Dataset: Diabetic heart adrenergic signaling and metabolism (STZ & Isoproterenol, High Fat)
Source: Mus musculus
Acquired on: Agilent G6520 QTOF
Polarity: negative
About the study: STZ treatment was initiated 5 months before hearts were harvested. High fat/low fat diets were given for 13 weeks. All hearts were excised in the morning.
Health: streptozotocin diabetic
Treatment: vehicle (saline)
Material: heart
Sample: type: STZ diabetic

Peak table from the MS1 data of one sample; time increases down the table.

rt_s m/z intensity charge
1132 159.055 9.8e2 -
1132 275.207 8.9e2 -
1133 413.097 1.1e3 -
1134 173.071 3.7e3 -
1134 134.886 1.2e3 -
1135 117.010 4.7e3 -
1135 188.089 1.4e3 -
1135 136.021 1.3e3 -
1135 125.088 9.7e2 -
1137 201.101 1.3e3 -
1137 348.009 1.2e3 -
1137 240.989 9.0e2 -
1138 300.034 4.3e3 1
1138 349.005 4.0e3 1
1138 170.959 1.8e3 -
1138 313.020 1.4e3 -
1138 74.018 1.4e3 -
1138 158.005 1.2e3 -
1138 87.003 8.2e2 -
1139 154.985 4.3e3 -
1139 386.953 2.7e3 1
1139 72.988 1.4e3 -
1139 157.001 1.3e3 -
1139 542.045 9.1e2 -
1140 278.023 2.7e3 -
1140 174.961 1.7e3 -
1140 136.976 1.7e3 -
1140 565.027 1.2e3 -
1141 235.979 3.5e3 -
1141 215.117 1.3e3 -
1141 310.979 1.3e3 -
1141 282.239 1.0e3 -
1142 116.955 1.1e3 -
1144 238.974 9.9e2 -
1146 315.951 1.6e3 -
1147 243.147 9.5e2 -
1148 316.950 1.1e3 -
1151 582.039 4.5e3 1
1151 258.908 3.0e3 -
1151 395.070 2.8e3 -
